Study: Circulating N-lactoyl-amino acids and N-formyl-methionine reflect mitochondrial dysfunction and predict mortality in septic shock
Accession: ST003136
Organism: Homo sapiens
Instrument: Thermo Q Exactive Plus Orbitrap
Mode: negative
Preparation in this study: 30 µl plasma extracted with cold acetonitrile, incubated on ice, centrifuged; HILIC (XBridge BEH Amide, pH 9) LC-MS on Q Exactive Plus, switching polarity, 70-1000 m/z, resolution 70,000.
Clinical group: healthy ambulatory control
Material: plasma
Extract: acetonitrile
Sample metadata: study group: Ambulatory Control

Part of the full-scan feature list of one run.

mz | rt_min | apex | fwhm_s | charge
292.946 | 14.01 | 2.0e5 | 143 | -
233.924 | 14.01 | 1.0e5 | 169 | -
234.976 | 14.01 | 6.8e4 | 120 | -
274.881 | 14.01 | 6.5e4 | 80 | -
199.007 | 14.03 | 1.1e5 | 143 | -
234.922 | 14.03 | 7.5e4 | 145 | -
172.966 | 14.08 | 4.0e4 | 191 | -
232.925 | 14.12 | 7.3e5 | 163 | -
293.176 | 14.12 | 3.9e5 | 9 | 1
248.974 | 14.12 | 1.3e5 | 25 | -
90.010 | 14.12 | 1.2e5 | 78 | -
467.141 | 14.12 | 5.9e4 | 8 | 1
364.889 | 14.12 | 4.5e4 | 92 | 1
75.009 | 14.16 | 2.8e5 | 512 | -
74.025 | 14.16 | 7.9e4 | 22 | -
132.020 | 14.16 | 5.9e4 | 514 | -
87.020 | 14.19 | 1.1e5 | 490 | 1
265.148 | 14.21 | 1.2e5 | 5 | -
199.171 | 14.21 | 6.7e4 | 9 | -
311.169 | 14.23 | 1.4e5 | 8 | 1
227.202 | 14.23 | 1.0e5 | 7 | -
297.153 | 14.23 | 6.5e4 | 7 | -
241.218 | 14.23 | 6.0e4 | 7 | -
297.244 | 14.23 | 3.9e4 | 7 | -
325.185 | 14.25 | 1.8e5 | 8 | 1
304.928 | 14.25 | 1.2e5 | 85 | -
339.200 | 14.25 | 8.7e4 | 9 | 1
281.249 | 14.25 | 6.6e4 | 7 | -
269.249 | 14.25 | 4.5e4 | 7 | -
106.041 | 14.27 | 1.3e5 | 21 | -
118.041 | 14.27 | 1.3e5 | 21 | -
220.971 | 14.27 | 1.1e5 | 79 | -
130.041 | 14.27 | 9.0e4 | 10 | -
120.057 | 14.27 | 8.0e4 | 17 | -
116.026 | 14.27 | 6.2e4 | 12 | -
144.057 | 14.27 | 5.5e4 | 13 | -
222.968 | 14.27 | 4.8e4 | 80 | -
164.012 | 14.27 | 4.6e4 | 45 | -
227.005 | 14.30 | 5.0e5 | 153 | 1
91.030 | 14.30 | 3.5e5 | 30 | -
92.026 | 14.30 | 1.5e5 | 45 | -
352.213 | 14.30 | 8.8e4 | 8 | 1
134.047 | 14.30 | 8.5e4 | 63 | -
142.041 | 14.30 | 6.6e4 | 12 | -
233.978 | 14.30 | 6.4e4 | 146 | -
132.057 | 14.30 | 5.5e4 | 16 | -
156.998 | 14.30 | 5.4e4 | 161 | -
157.052 | 14.30 | 4.9e4 | 9 | -
94.030 | 14.30 | 4.9e4 | 520 | -
235.122 | 14.30 | 4.7e4 | 8 | -
172.952 | 14.30 | 4.0e4 | 24 | -
292.192 | 14.30 | 3.6e4 | 8 | -
244.961 | 14.32 | 1.1e5 | 128 | -
122.025 | 14.32 | 1.1e5 | 170 | -
136.991 | 14.32 | 5.1e4 | 194 | -
228.005 | 14.32 | 4.7e4 | 104 | -
172.063 | 14.32 | 3.6e4 | 12 | -
167.983 | 14.34 | 9.3e4 | 91 | -
124.040 | 14.34 | 7.0e4 | 520 | -
172.966 | 14.34 | 4.5e4 | 49 | -
285.990 | 14.36 | 8.2e4 | 58 | -
74.025 | 14.41 | 6.8e4 | 12 | -
391.289 | 14.41 | 6.5e4 | 11 | -
226.951 | 14.41 | 4.1e4 | 74 | -
156.005 | 14.41 | 3.9e4 | 109 | -
168.981 | 14.43 | 6.1e4 | 72 | -
116.973 | 14.43 | 6.0e4 | 21 | -
167.021 | 14.43 | 4.3e4 | 64 | -
313.931 | 14.45 | 9.5e4 | 363 | -
262.955 | 14.45 | 6.3e4 | 58 | -
351.013 | 14.45 | 3.8e4 | 46 | -
118.918 | 14.47 | 1.5e5 | 24 | -
328.985 | 14.47 | 4.0e4 | 37 | -
246.981 | 14.52 | 1.3e5 | 52 | -
278.001 | 14.56 | 4.2e4 | 74 | -
156.001 | 14.58 | 8.1e4 | 204 | -
116.973 | 14.62 | 7.8e4 | 11 | -
336.964 | 14.65 | 4.9e4 | 67 | -
184.995 | 14.67 | 4.2e4 | 66 | -
204.971 | 14.69 | 9.9e4 | 67 | -
73.030 | 14.71 | 5.5e5 | 492 | -
236.953 | 14.71 | 1.2e5 | 117 | -
156.944 | 14.73 | 6.5e4 | 83 | -
276.943 | 14.73 | 4.0e4 | 57 | -
248.987 | 14.76 | 7.2e4 | 55 | -
374.328 | 14.76 | 7.1e4 | 10 | 1
294.889 | 14.80 | 3.7e4 | 68 | -
310.902 | 14.82 | 3.2e5 | 92 | -
292.892 | 14.82 | 2.3e5 | 87 | -
288.909 | 14.82 | 1.2e5 | 80 | -
313.053 | 14.82 | 8.6e4 | 41 | 1
348.935 | 14.82 | 6.6e4 | 22 | 1
314.929 | 14.82 | 5.3e4 | 84 | -
257.016 | 14.82 | 4.4e4 | 68 | -
312.899 | 14.82 | 4.3e4 | 76 | -
173.958 | 14.84 | 6.3e5 | 207 | 1
174.955 | 14.84 | 4.3e5 | 166 | -
286.912 | 14.84 | 2.6e5 | 114 | -
179.038 | 14.84 | 1.9e5 | 79 | -
256.962 | 14.84 | 1.2e5 | 55 | -
221.031 | 14.84 | 9.2e4 | 54 | -
370.869 | 14.84 | 6.3e4 | 122 | -
311.902 | 14.84 | 6.1e4 | 92 | -
293.891 | 14.84 | 5.1e4 | 71 | -
252.925 | 14.84 | 5.0e4 | 13 | -
299.972 | 14.84 | 3.9e4 | 41 | -
196.995 | 14.86 | 7.9e5 | 66 | 1
336.899 | 14.86 | 4.2e5 | 34 | 1
254.961 | 14.86 | 2.2e5 | 59 | -
209.934 | 14.86 | 1.5e5 | 39 | 1
155.947 | 14.86 | 8.8e4 | 122 | -
252.979 | 14.86 | 5.0e4 | 74 | -
186.077 | 14.86 | 4.6e4 | 71 | -
287.912 | 14.86 | 4.4e4 | 76 | -
310.141 | 14.86 | 3.6e4 | 50 | -
250.982 | 14.89 | 1.3e5 | 71 | -
335.903 | 14.89 | 1.2e5 | 33 | -
396.866 | 14.89 | 7.1e4 | 21 | 1
474.843 | 14.89 | 6.1e4 | 18 | 1
334.939 | 14.89 | 4.5e4 | 60 | -
156.013 | 14.91 | 1.3e5 | 132 | -
197.994 | 14.91 | 7.5e4 | 66 | -
74.025 | 14.91 | 6.9e4 | 22 | -
360.935 | 14.91 | 4.6e4 | 33 | 1
414.876 | 14.91 | 4.4e4 | 22 | 1
210.932 | 14.93 | 5.2e5 | 42 | -
171.067 | 14.93 | 4.4e4 | 82 | -
418.902 | 14.97 | 1.0e5 | 35 | -
88.988 | 15.00 | 1.8e5 | 30 | -
259.921 | 15.00 | 7.3e4 | 43 | -
260.918 | 15.00 | 4.4e4 | 40 | -
343.995 | 15.02 | 3.2e5 | 39 | 1
122.025 | 15.02 | 1.1e5 | 51 | -
144.067 | 15.02 | 5.1e4 | 79 | -
172.952 | 15.02 | 3.6e4 | 12 | -
258.921 | 15.04 | 4.2e5 | 45 | -
340.924 | 15.04 | 1.5e5 | 47 | -
116.973 | 15.04 | 9.3e4 | 47 | -
74.025 | 15.04 | 6.8e4 | 9 | -
220.945 | 15.04 | 6.0e4 | 68 | -
164.978 | 15.04 | 4.4e4 | 57 | -
102.038 | 15.08 | 8.1e4 | 75 | -
276.932 | 15.11 | 2.1e5 | 42 | -
235.954 | 15.11 | 1.9e5 | 91 | -
300.968 | 15.11 | 1.4e5 | 43 | -
257.925 | 15.11 | 1.1e5 | 43 | -
197.093 | 15.11 | 7.5e4 | 51 | -
124.002 | 15.11 | 7.3e4 | 46 | -
267.091 | 15.11 | 5.0e4 | 57 | -
87.045 | 15.13 | 1.5e5 | 79 | -
176.984 | 15.13 | 9.7e4 | 53 | -
180.952 | 15.17 | 4.6e4 | 38 | -
91.030 | 15.22 | 3.6e5 | 32 | -
114.936 | 15.24 | 8.0e4 | 40 | -
98.949 | 15.24 | 5.4e4 | 40 | -
339.928 | 15.24 | 5.2e4 | 46 | -
275.936 | 15.24 | 5.1e4 | 42 | -
98.025 | 15.26 | 3.5e5 | 83 | 1
198.955 | 15.26 | 1.1e5 | 40 | -
182.989 | 15.26 | 9.0e4 | 40 | -
222.991 | 15.26 | 8.5e4 | 38 | -
194.940 | 15.26 | 5.6e4 | 40 | -
380.906 | 15.26 | 3.8e4 | 40 | -
96.978 | 15.28 | 8.3e4 | 38 | -
239.060 | 15.28 | 7.6e4 | 33 | -
165.041 | 15.28 | 6.7e4 | 32 | -
143.108 | 15.30 | 1.5e5 | 28 | 1
265.075 | 15.30 | 5.9e4 | 79 | -
139.976 | 15.30 | 4.7e4 | 30 | -
298.914 | 15.33 | 5.1e4 | 20 | -
313.079 | 15.33 | 3.8e4 | 32 | -
97.041 | 15.35 | 5.1e5 | 54 | 1
76.970 | 15.35 | 3.5e5 | 49 | -
231.022 | 15.35 | 7.5e4 | 20 | -
129.092 | 15.35 | 5.6e4 | 89 | -
120.017 | 15.35 | 5.2e4 | 41 | -
330.919 | 15.35 | 4.3e4 | 20 | -
116.934 | 15.35 | 4.0e4 | 40 | -
91.030 | 15.37 | 4.2e5 | 11 | -
95.025 | 15.37 | 3.8e5 | 38 | 1
93.010 | 15.37 | 2.8e5 | 38 | -
126.905 | 15.37 | 1.9e5 | 26 | -
72.009 | 15.37 | 1.3e5 | 98 | -
126.017 | 15.37 | 1.2e5 | 70 | -
191.108 | 15.37 | 8.6e4 | 17 | 1
138.020 | 15.37 | 4.5e4 | 97 | -
162.960 | 15.37 | 4.2e4 | 22 | -
118.005 | 15.37 | 3.7e4 | 49 | -
212.075 | 15.39 | 2.2e5 | 75 | -
311.169 | 15.39 | 1.2e5 | 19 | 1
104.026 | 15.39 | 1.0e5 | 20 | -
77.015 | 15.39 | 5.8e4 | 24 | -
102.010 | 15.39 | 4.5e4 | 17 | -
255.233 | 15.41 | 3.7e5 | 21 | 1
100.986 | 15.41 | 2.7e5 | 63 | -
283.265 | 15.41 | 2.4e5 | 20 | 1
86.025 | 15.41 | 1.8e5 | 46 | -
112.986 | 15.41 | 1.8e5 | 36 | -
84.009 | 15.41 | 1.3e5 | 18 | -
95.981 | 15.41 | 1.2e5 | 38 | -
134.973 | 15.41 | 1.0e5 | 28 | -
325.185 | 15.41 | 9.5e4 | 19 | 1
215.033 | 15.41 | 9.4e4 | 19 | -
281.249 | 15.41 | 7.5e4 | 22 | 1
135.971 | 15.41 | 7.4e4 | 37 | -
317.059 | 15.41 | 6.9e4 | 17 | 1
122.968 | 15.41 | 6.5e4 | 20 | -
171.139 | 15.41 | 6.2e4 | 46 | -
101.981 | 15.41 | 5.7e4 | 21 | -
74.962 | 15.41 | 5.4e4 | 19 | -
339.200 | 15.41 | 5.3e4 | 19 | -
119.947 | 15.41 | 4.9e4 | 14 | -
188.940 | 15.41 | 4.5e4 | 20 | -
134.895 | 15.41 | 4.2e4 | 22 | -
120.020 | 15.41 | 4.1e4 | 49 | -
92.928 | 15.41 | 3.9e4 | 16 | -
297.153 | 15.41 | 3.8e4 | 19 | -
146.966 | 15.44 | 4.1e4 | 16 | -
